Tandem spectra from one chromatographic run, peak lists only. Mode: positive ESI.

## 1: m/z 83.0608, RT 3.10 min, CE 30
56.0503 100
55.0550 28
83.0609 20
71.0296 8
55.0187 6
53.0030 6
53.0394 2

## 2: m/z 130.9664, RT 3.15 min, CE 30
86.0968 100
84.0449 7

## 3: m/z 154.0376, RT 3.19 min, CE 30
110.0352 100
128.0457 19
113.9641 11
131.9742 7
136.0142 6
111.0386 6
72.9377 6

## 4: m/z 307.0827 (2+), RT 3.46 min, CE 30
84.0449 100
130.0500 85
231.0435 34
76.0399 27
177.0331 23
235.0204 19
179.0492 17
220.0678 7
355.0728 7
243.0432 6
303.9151 4
162.0221 4
131.0448 4
257.0777 4
95.0859 4
211.0202 4
235.1655 4
531.8984 3

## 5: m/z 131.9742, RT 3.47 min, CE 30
86.0969 100
69.0705 3
87.1002 2

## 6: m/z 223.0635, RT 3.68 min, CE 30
149.0234 100
165.0547 23
136.0758 15
57.0707 9
200.9726 8
150.0268 6
177.9564 6
155.9749 5
182.0811 5
58.0659 5
121.0651 5
156.9826 5
167.0339 3
123.0446 3
119.0494 3
178.1225 3
223.0605 3
145.0497 3

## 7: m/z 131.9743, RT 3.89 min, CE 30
86.0970 100
87.1002 2

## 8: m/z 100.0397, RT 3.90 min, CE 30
58.0295 100
69.0342 75
82.0656 23

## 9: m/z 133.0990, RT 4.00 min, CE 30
86.0970 100
87.1002 12

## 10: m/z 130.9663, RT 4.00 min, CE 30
86.0969 100
84.0450 10

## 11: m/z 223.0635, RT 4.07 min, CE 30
149.0234 100
165.0549 10
57.0707 8
200.9723 7
155.9747 6
177.9566 5
150.0269 5
121.0650 4
58.0659 4
167.0339 3
223.0624 3
93.0703 3
156.9831 2
60.0816 2

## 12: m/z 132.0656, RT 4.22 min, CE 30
86.0970 100
72.9378 4
87.1002 3

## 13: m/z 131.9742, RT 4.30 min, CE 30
86.0970 100
72.9378 6
113.9640 3
69.0706 2
131.9743 2

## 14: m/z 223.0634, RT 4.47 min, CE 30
149.0234 100
165.0547 13
57.0707 9
200.9725 8
177.9563 8
155.9749 7
58.0659 5
121.0650 4
150.0268 4
93.0702 4
156.9826 4
167.0338 4
223.0629 4
178.1222 3
60.0816 3
119.0489 2
159.9691 2

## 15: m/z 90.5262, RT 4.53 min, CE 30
72.0814 100
56.9656 13
73.0847 6
70.0657 5
88.0236 2
72.0451 2
73.0476 2
87.0044 2
72.9377 2

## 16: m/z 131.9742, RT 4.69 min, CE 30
86.0969 100
72.9378 6
113.9639 3
69.0706 3
131.9743 3
90.9481 3
85.0483 2
87.1002 2

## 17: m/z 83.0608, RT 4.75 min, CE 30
56.0503 100
55.0550 31
83.0609 24
71.0297 9
55.0187 7
53.0030 5
80.0349 4

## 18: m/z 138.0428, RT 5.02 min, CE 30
110.0351 100
81.0704 90
94.0404 77
119.0354 73
110.0605 68
95.0861 59

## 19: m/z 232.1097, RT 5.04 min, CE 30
232.1098 100
232.1584 1

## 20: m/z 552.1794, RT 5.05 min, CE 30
152.0568 100
137.0458 14
153.0614 3

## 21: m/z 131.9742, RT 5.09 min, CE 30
86.0969 100
72.9377 6
113.9639 3
69.0705 3
131.9743 3
90.9481 3
85.0482 2
87.1001 2

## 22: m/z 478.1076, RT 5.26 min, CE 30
380.1305 100
381.1331 13
259.1108 9
151.9833 9
184.0967 8
278.0626 7
293.0984 7
147.0220 4
159.0587 4
261.1264 4
183.0417 3
142.0862 2
362.1187 2

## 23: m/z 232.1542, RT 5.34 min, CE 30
173.0813 100
232.1569 87

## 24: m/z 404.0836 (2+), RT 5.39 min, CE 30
136.0618 100
159.0588 11
380.1320 10
348.0693 10
151.9835 8
157.0437 7
278.0628 7
147.0227 6
261.1270 5
137.0661 2

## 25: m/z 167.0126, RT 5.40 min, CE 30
149.0234 100
120.0810 65
84.9602 37
102.9705 11
121.0842 9
120.9811 7
150.0271 5
149.0710 5
143.9969 5
139.0863 5
150.0547 5
122.0608 5
140.0706 4
138.0551 4
142.9670 4
124.0502 4
121.0652 4
125.0714 4

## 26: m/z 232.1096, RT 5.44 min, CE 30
232.1098 100
173.0813 2
174.1277 1
212.9506 1
99.0446 1
117.0549 1
116.0710 1

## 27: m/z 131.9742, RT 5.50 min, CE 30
86.0969 100
72.9378 5
69.0705 3
113.9638 3
85.0482 2
131.9743 2
87.1001 2

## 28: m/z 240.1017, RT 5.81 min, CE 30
240.1018 100
84.0812 1

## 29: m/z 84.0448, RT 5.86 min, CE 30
84.0449 100
56.0503 23
55.0551 2
57.0342 1
53.0030 1

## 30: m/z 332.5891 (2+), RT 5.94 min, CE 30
130.0499 100
84.0451 51
308.9001 50
70.0658 50
437.1517 45
276.8736 23
204.0629 21
76.0400 20
85.0290 18
84.0814 18
261.1263 17
334.1265 14
129.1024 13
357.7461 12
89.6847 11
253.6705 11
72.0815 11
86.0970 11

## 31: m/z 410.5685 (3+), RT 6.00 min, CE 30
392.1360 100
104.0532 62
146.0638 24
393.1402 24
129.1022 21
132.1020 17
173.0923 16
787.6843 14
257.1978 14
379.2441 14
385.2883 14
758.4943 13
102.0552 13
591.9504 13
216.8813 13
912.5337 13
227.1019 12
312.6658 12

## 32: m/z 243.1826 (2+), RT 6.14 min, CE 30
193.1385 100
102.0917 45
345.2380 27
202.1073 24
123.1170 22
243.1830 21
193.6402 21
85.0653 14
302.1961 13
173.1228 12
57.0707 11
62.0608 10
164.6094 8
324.2164 6
215.1517 6
81.0704 6
346.2416 6
67.0550 3

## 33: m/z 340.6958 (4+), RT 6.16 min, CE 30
120.0809 100
129.1023 49
192.0321 17
240.1341 15
102.0553 11
226.1187 9
103.0545 8
337.1509 8
121.0841 8
239.1500 6
199.1080 6
249.1226 4
209.0915 4
453.2451 3
371.7253 3
227.1021 3
243.1447 3
355.1971 3

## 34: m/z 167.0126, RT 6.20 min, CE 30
120.0809 100
149.0233 34
84.9602 22
121.0843 16
102.9706 6
120.9810 4
142.9669 3
131.0491 3
143.9969 3
149.0599 3
125.0709 2
144.9662 2

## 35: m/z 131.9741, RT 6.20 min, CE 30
86.0969 100
72.9377 3
69.0705 3
85.0482 3
97.0099 2
87.1001 2

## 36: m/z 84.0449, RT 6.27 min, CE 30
84.0449 100
56.0503 23
55.0550 1
57.0344 1
67.0551 1

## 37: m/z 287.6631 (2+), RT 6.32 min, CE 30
183.0289 100
86.0969 76
84.0812 29
132.1020 22
131.0492 12
213.1236 11
129.1024 10
147.1129 10
443.2241 10
130.0861 10
184.0319 9
372.1886 8
355.1611 5
199.6052 4
231.0999 4
208.0713 4
87.1004 4
167.1180 3

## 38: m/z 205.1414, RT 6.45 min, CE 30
149.0233 100
57.0707 43
117.0701 10
150.0267 6
145.0648 5
167.0338 3
58.0659 2
205.1418 2

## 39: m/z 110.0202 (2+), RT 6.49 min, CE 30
87.0045 100
96.0097 25
131.9743 22
113.9639 20
98.5124 15
69.0705 14
87.5061 6
97.0099 5
94.0123 5
55.0550 4
77.9992 4
88.0045 4
82.0656 3
86.0069 3
68.0501 2
154.9902 2

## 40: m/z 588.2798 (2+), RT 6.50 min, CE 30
116.0708 100
203.1027 23
147.1131 14
84.0812 13
130.0861 11
185.0925 11
86.0970 8
297.1196 8
213.1239 8
254.1135 7
410.2036 6
129.1024 6
157.0607 3
758.3660 3
117.0746 3
372.1883 2
129.0656 2
426.2007 2

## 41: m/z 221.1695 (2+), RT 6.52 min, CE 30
102.0917 100
258.1698 86
123.1169 67
221.1697 65
58.0659 46
203.1026 41
104.1073 31
62.0608 29
302.1960 21
380.2794 17
81.0704 13
259.1732 13
162.0758 8
140.1433 8
124.1203 6
163.0747 6
103.0950 5
90.0553 5

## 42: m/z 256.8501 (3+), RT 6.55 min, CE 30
193.1385 100
123.1170 89
102.0916 78
202.1074 69
143.0940 59
302.1962 56
81.0704 30
345.2378 28
193.6401 24
85.0653 23
234.1778 21
140.0682 20
57.0706 16
164.6096 15
245.1494 14
223.4873 14
89.0601 12
133.0856 12

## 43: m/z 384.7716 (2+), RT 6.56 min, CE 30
102.0917 100
334.7273 30
123.1169 25
384.7718 24
234.1774 21
202.1075 19
585.3745 19
184.1696 16
193.1384 15
284.1856 13
335.2287 12
485.2863 11
62.0608 11
81.0704 8
302.1954 6
586.3804 5
234.6795 5
103.0948 5

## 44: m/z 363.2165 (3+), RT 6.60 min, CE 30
129.1023 100
86.0968 74
86.0605 53
84.0812 51
114.0552 43
147.1127 27
102.0552 25
130.0861 15
489.3398 14
230.1497 14
471.3299 12
84.0449 12
260.1975 10
343.2329 9
245.0760 5
201.1231 5
242.1854 5
617.4328 5

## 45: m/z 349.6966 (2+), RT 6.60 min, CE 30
70.0657 100
181.1155 27
389.2173 23
195.1128 20
213.1239 13
292.1656 12
361.2254 8
390.2195 7
126.0554 6
72.0816 4
132.5892 4
86.0973 4
181.6179 3
71.0694 2
92.6731 2

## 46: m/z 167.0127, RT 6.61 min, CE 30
120.0810 100
149.0233 47
84.9602 30
121.0843 15
102.9705 8
120.9809 5
143.9967 4
142.9669 3
131.0488 3
149.0599 3
139.0866 3
125.0710 3
126.0551 3
144.9659 3
122.0601 3
140.0707 2
121.0655 2
150.0272 2

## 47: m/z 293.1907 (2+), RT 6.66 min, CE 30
202.1073 100
243.1465 72
143.0940 61
123.1170 46
193.1390 31
445.2537 25
275.1999 25
57.0707 25
145.0495 22
85.0654 20
81.0705 19
245.1493 18
92.6756 18
143.5959 17
243.6488 17
162.0763 16
214.6174 10
293.1876 8

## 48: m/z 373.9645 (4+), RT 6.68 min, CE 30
129.1023 100
132.0656 85
245.1496 35
243.1337 35
114.0552 27
130.0863 12
136.0759 11
201.1231 10
424.2188 10
552.3112 9
230.1508 7
147.1126 7
130.1058 6
181.0609 6
310.1764 5
665.3992 5
894.5305 5
227.0668 5

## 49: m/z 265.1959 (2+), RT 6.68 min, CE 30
102.0917 100
123.1170 71
346.2227 58
146.1176 55
265.1965 47
302.1961 29
62.0608 23
86.0972 18
347.2273 15
81.0709 12
122.0717 12
106.0870 11
85.0656 10
214.1431 9
468.3332 6
144.1023 6
124.1206 6
84.0814 6

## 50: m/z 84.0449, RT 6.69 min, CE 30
84.0449 100
56.0503 21
55.0550 1
57.0345 1
53.0029 1

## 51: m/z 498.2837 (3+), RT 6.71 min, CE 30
129.1024 100
294.9933 40
114.0552 32
894.5350 16
245.0766 16
130.0654 15
188.0711 14
201.1239 12
130.0865 12
424.2175 11
552.3141 10
147.1126 10
511.8224 9
665.3965 8
310.1759 8
136.0756 7
242.1863 7
205.0970 7

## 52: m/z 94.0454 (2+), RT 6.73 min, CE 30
71.0298 100
91.0547 70
80.0350 62
53.0394 28
82.5376 23
105.0451 19
71.5302 17
92.0581 13
67.0549 13
96.0530 9
68.5271 8
72.0284 8
59.5219 8
80.5359 7
81.0338 6
83.0385 6
78.0374 5
91.5425 4

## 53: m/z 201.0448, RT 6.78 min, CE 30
154.0418 100
156.0388 38
155.0453 16
118.0652 2

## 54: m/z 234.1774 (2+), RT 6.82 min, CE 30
193.1388 100
202.1073 45
102.0917 33
193.6404 26
123.1169 14
211.9406 14
62.0609 12
104.1076 11
324.2178 10
118.0866 7
88.0223 5
193.0495 5
193.9307 5
188.1078 5
131.9744 3
203.1113 3
113.9638 2
84.0813 2

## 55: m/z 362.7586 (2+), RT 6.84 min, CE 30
102.0917 100
202.1073 34
123.1170 30
541.3459 20
58.0660 19
140.1432 18
362.7594 18
341.2439 12
62.0607 11
81.0705 8
84.0815 8
542.3514 7
284.1862 6
585.3752 6
128.1074 5
103.0953 5
423.3225 5
72.0816 5

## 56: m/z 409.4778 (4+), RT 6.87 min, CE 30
120.0810 100
129.1024 26
249.1229 14
147.0765 14
130.0500 13
226.1183 12
277.1183 10
243.1449 9
337.1505 8
121.0844 8
199.1075 8
295.6689 6
453.2459 6
240.1340 6
209.0921 6
227.1025 5
425.2489 5
314.2177 5

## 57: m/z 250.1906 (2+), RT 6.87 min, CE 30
102.0916 100
116.1072 91
123.1170 76
316.2115 62
250.1908 52
231.0976 46
302.1960 33
232.1011 27
137.0458 21
62.0609 19
76.0763 19
81.0704 14
232.0808 12
190.0709 11
438.3221 11
317.2135 10
72.0451 10
226.9534 10

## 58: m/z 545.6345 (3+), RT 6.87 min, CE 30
120.0810 100
129.1023 35
249.1237 24
147.0763 23
130.0502 16
226.1181 15
277.1177 14
243.1456 14
342.2130 11
871.5029 9
294.1451 9
337.1501 9
1017.5696 9
433.2048 9
240.1341 8
706.4252 8
453.2448 8
209.0923 7

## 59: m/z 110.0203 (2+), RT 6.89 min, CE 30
87.0045 100
96.0097 24
131.9743 23
113.9639 21
69.0706 15
98.5124 15
87.5060 6
77.9991 5
97.0099 5
55.0550 4
94.0122 4
88.0045 4
82.0656 3
86.0068 3
68.0501 3
86.5060 2
154.9902 2

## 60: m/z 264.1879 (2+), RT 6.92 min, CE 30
102.0917 100
144.1019 77
123.1170 71
302.1963 49
87.0446 35
344.2068 29
264.1883 28
62.0608 19
81.0704 19
202.1072 15
193.1390 10
143.0941 8
303.1998 8
124.1204 7
104.0710 6
466.3166 6
86.0970 6
145.1053 6

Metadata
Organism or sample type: Mus musculus
Acquired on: Thermo Q Exactive Orbitrap
Study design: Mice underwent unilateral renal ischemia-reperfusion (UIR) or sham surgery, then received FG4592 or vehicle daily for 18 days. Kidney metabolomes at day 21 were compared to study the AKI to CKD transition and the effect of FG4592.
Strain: C57BL/6
Time: day 21 after surgery
Treatment: sham surgery
Material: kidney
Method: positive mode
Title: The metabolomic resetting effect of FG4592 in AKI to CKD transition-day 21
